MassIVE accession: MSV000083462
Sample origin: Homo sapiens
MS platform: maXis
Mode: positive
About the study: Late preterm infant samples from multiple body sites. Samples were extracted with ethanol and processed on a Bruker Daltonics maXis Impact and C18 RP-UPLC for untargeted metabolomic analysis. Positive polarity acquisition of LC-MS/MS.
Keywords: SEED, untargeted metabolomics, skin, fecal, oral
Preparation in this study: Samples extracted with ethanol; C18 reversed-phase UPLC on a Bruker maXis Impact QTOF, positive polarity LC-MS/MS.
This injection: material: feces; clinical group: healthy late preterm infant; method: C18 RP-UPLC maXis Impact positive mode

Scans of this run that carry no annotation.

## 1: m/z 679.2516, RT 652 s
#m/z | RA
367.1405 | 2
366.1401 | 24
365.1357 | 100
365.0423 | 2
338.1086 | 12
337.1053 | 44
337.0579 | 2

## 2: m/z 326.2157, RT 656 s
#m/z | RA
281.9010 | 12
279.9059 | 34
263.8925 | 27
261.8947 | 74
258.8839 | 15
256.8914 | 39
253.9060 | 26
251.9100 | 59
246.9049 | 16
243.8873 | 26
240.8777 | 26
238.8791 | 64
235.8956 | 39
234.8989 | 25
233.9011 | 100
230.8895 | 22
230.8661 | 19
228.8951 | 45
220.8693 | 31
217.8823 | 11
215.8901 | 31
210.8838 | 26
192.8750 | 15
135.9666 | 11
133.9754 | 18
118.9667 | 21
116.9726 | 52
115.9633 | 33

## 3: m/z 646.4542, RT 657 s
#m/z | RA
621.4135 | 16
563.3770 | 10
506.3401 | 10
505.3431 | 10
496.3343 | 11
448.2970 | 12
447.2969 | 30
438.2843 | 25
409.2654 | 10
389.2534 | 21
337.1052 | 100
313.1986 | 9
273.1797 | 12
175.1326 | 24
157.1030 | 16
117.0887 | 23

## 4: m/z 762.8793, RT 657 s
#m/z | RA
737.5044 | 71
680.4734 | 27
679.4669 | 79
621.4210 | 37
563.3871 | 43
525.3509 | 48
505.3352 | 79
496.8340 | 32
496.3314 | 67
467.3131 | 100
447.2971 | 77
438.2896 | 56
409.7691 | 35
409.2696 | 61
389.2572 | 36
380.7466 | 30
380.2477 | 51
357.2079 | 27
313.1976 | 36
273.1852 | 48
261.1340 | 34
247.8314 | 31
232.1153 | 35
186.1234 | 85
175.1316 | 77
117.0910 | 98
115.0766 | 39
99.0787 | 40

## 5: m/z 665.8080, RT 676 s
#m/z | RA
663.4612 | 43
621.4183 | 70
563.3787 | 63
505.3365 | 67
496.8472 | 34
496.3304 | 39
467.3091 | 58
448.2915 | 41
447.2920 | 100
438.7923 | 39
409.2745 | 42
409.2294 | 29
389.2498 | 33
261.1324 | 36
186.1227 | 32
175.1361 | 51
157.1011 | 33

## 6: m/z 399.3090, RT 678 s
#m/z | RA
399.3102 | 100
353.6820 | 6
353.1812 | 9
352.6767 | 17
317.1301 | 3
271.1122 | 4
264.1006 | 5
246.0902 | 4
191.1396 | 4
116.9719 | 5
115.9633 | 3

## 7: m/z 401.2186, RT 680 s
#m/z | RA
399.3081 | 100
354.1795 | 4
353.6776 | 11
353.1797 | 23
352.6768 | 37
345.1693 | 3
344.6670 | 5
328.0323 | 4
271.1104 | 5
266.0990 | 3
264.0989 | 8
248.0728 | 6
210.0341 | 4
208.0390 | 5
191.1479 | 5
147.1172 | 8
117.9609 | 4
115.9648 | 3

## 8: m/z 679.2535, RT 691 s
#m/z | RA
496.3355 | 5
389.2581 | 4
366.1381 | 18
365.1370 | 100
338.1067 | 9
337.1057 | 53

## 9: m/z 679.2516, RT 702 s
#m/z | RA
366.1397 | 23
365.1363 | 100
338.0993 | 5
337.1048 | 46

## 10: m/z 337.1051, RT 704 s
#m/z | RA
337.1044 | 100
335.2180 | 4
335.1764 | 15

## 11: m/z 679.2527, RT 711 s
#m/z | RA
366.1414 | 19
365.1382 | 100
339.1111 | 3
338.1060 | 5
337.1050 | 61

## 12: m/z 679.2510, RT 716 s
#m/z | RA
367.1444 | 6
366.1391 | 25
365.1362 | 100
365.0785 | 4
338.1060 | 11
337.1054 | 59

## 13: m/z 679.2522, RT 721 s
#m/z | RA
367.1349 | 3
366.1393 | 26
366.0897 | 2
365.1357 | 100
338.1089 | 13
337.1062 | 42

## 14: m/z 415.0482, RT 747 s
#m/z | RA
283.0261 | 34
281.0371 | 3
265.0134 | 6
252.9082 | 3
240.0020 | 4
239.0020 | 13
237.0122 | 2
230.9940 | 3
220.9879 | 3
215.0240 | 3
212.9849 | 12
195.0105 | 5
194.9749 | 5
177.0007 | 3
168.9973 | 6
150.9850 | 8
150.0620 | 8
149.0598 | 100
106.0371 | 4
105.0331 | 43
